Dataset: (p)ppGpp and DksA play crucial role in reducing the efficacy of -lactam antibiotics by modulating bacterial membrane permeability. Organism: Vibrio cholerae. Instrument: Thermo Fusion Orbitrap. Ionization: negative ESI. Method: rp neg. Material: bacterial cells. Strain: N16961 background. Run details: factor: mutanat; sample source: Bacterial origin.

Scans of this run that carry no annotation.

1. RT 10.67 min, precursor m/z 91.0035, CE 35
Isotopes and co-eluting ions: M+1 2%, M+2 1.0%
{(54.2502 85%);(54.5206 92%);(55.7400 76%);(64.8524 100%);(71.2393 83%);(82.4960 87%);(83.3671 87%)}

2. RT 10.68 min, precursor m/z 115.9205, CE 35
{(68.0381 5%);(83.9304 5%);(99.9255 100%);(115.9204 74%)}

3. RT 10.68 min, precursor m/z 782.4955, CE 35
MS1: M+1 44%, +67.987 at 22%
{(140.0116 3%);(196.0377 4%);(253.2171 100%);(281.2484 41%);(311.1675 2%);(714.5078 35%)}

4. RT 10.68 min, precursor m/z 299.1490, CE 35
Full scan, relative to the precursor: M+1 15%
{(86.0707 3%);(154.0942 4%);(183.0117 9%);(184.0151 14%);(185.0079 56%);(185.0168 10%);(186.0156 7%);(299.1462 100%)}

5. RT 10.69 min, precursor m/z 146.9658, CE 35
{(61.9881 100%);(106.9933 3%);(107.0082 3%);(122.9443 3%);(123.9885 2%)}

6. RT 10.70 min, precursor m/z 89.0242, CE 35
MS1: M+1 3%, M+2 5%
{(59.3289 17%);(79.4244 17%);(83.4039 14%);(89.0241 100%)}

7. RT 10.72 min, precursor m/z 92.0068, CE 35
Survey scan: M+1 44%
{(50.0266 95%);(50.3852 91%);(55.0507 97%);(59.6006 93%);(66.6256 100%)}

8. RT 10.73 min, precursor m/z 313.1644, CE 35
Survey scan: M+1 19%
{(119.0498 2%);(171.9997 2%);(183.0119 12%);(184.0153 17%);(185.0078 62%);(185.0166 10%);(186.0149 3%);(313.1656 100%)}

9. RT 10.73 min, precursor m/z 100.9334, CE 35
{(53.2159 97%);(55.7536 89%);(58.5632 91%);(64.0269 100%);(71.3252 93%);(72.3939 85%);(76.6077 98%);(85.0741 92%);(87.7547 91%)}

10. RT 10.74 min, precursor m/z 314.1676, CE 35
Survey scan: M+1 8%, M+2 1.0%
{(81.9528 1%);(112.9852 1%);(172.0000 1%);(183.0118 2%);(184.0155 4%);(185.0077 36%);(185.0168 6%);(186.0107 25%);(187.0195 1%);(199.0232 1%);(314.1665 100%)}

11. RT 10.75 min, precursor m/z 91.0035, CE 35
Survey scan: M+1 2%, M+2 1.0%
{(53.8294 93%);(55.7616 100%);(63.1693 93%)}

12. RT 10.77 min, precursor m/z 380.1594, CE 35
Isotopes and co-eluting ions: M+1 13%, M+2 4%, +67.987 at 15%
{(183.0118 10%);(184.0142 5%);(311.1684 28%);(312.1717 100%);(313.1612 6%)}

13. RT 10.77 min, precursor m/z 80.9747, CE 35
{(59.8599 100%);(59.9242 68%);(65.5702 65%)}

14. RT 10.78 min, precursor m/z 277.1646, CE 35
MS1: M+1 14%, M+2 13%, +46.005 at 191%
{(79.9571 41%);(80.9564 8%);(80.9647 8%);(81.9529 100%);(81.9611 15%);(82.9606 29%);(106.9485 4%);(119.9884 6%);(121.9841 9%);(149.9877 5%);(192.9890 39%);(205.0702 4%);(205.8560 5%);(277.1627 99%)}

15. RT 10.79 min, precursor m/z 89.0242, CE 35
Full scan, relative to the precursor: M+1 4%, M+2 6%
{(50.0070 11%);(53.9724 11%);(80.8842 14%);(83.1084 12%);(89.0241 100%)}

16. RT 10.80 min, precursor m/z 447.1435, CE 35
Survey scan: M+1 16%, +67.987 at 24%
{(183.0120 4%);(311.1684 100%);(312.1716 7%);(379.1555 6%)}

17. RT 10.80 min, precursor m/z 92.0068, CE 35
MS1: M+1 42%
{(50.3366 76%);(51.2258 85%);(64.7145 95%);(65.2367 100%);(66.0464 92%);(66.6078 85%);(76.9048 89%);(84.6577 90%)}

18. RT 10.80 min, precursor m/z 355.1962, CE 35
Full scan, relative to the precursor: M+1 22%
{(55.0504 3%);(61.9879 3%);(81.9528 7%);(96.9598 26%);(98.9556 41%);(98.9638 9%);(103.8848 3%);(124.9708 3%);(190.9925 6%);(210.9985 9%);(228.9892 4%);(231.0046 7%);(254.9866 3%);(355.1958 100%)}

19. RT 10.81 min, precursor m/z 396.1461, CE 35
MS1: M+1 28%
{(61.9881 11%);(81.0301 2%);(96.9596 7%);(150.0094 3%);(183.0116 10%);(184.0200 6%);(214.1171 3%);(233.7613 2%);(258.0294 2%);(285.2762 3%);(311.1684 100%);(312.1710 7%);(339.8664 3%);(396.1444 6%)}

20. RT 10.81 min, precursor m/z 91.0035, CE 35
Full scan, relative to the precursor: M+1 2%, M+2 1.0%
{(65.2239 100%)}

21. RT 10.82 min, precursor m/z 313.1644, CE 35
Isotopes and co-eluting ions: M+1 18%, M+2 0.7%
{(183.0119 9%);(184.0150 12%);(185.0078 47%);(185.0166 7%);(186.0157 13%);(186.0245 2%);(199.0236 1%);(313.1654 100%)}

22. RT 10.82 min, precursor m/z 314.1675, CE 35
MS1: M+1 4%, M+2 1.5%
{(58.9049 1%);(68.9650 1%);(81.9528 1%);(119.0494 1%);(129.0865 1%);(154.8313 1%);(183.0117 1%);(184.0149 3%);(185.0078 29%);(185.0169 4%);(186.0099 13%);(187.0192 4%);(187.0268 1%);(314.1664 100%)}

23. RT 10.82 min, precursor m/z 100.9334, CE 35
{(53.3765 82%);(56.4095 99%);(94.8099 80%);(96.9012 100%)}

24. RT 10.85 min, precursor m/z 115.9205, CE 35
{(53.1169 5%);(59.0290 5%);(61.4514 5%);(69.7183 5%);(74.5411 5%);(75.5468 5%);(98.7850 5%);(99.9255 100%);(115.9204 83%)}

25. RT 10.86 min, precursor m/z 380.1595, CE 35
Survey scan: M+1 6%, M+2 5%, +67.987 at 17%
{(183.0114 8%);(184.0195 2%);(311.1683 27%);(312.1718 100%);(313.1633 4%)}

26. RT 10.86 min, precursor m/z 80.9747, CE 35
{(52.3426 76%);(53.1169 81%);(56.0349 100%);(58.7634 82%);(62.4477 80%);(65.4466 95%);(67.3620 86%)}

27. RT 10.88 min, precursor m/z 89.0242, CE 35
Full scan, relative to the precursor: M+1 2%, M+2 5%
{(53.5780 13%);(68.1459 13%);(73.7605 15%);(87.0339 15%);(89.0242 100%)}

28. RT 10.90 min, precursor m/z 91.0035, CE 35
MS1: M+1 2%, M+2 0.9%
{(50.2394 85%);(52.5888 85%);(56.5907 86%);(61.6458 96%);(75.9166 98%);(82.8719 100%)}

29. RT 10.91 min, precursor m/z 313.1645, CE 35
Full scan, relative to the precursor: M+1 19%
{(172.0000 2%);(183.0118 10%);(184.0150 14%);(185.0077 52%);(185.0166 7%);(186.0156 12%);(313.1658 100%)}

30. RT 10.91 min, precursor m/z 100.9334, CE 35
{(50.7338 79%);(51.1656 100%);(52.9761 77%);(54.3547 84%);(57.5879 93%);(69.2614 93%);(88.2008 85%)}
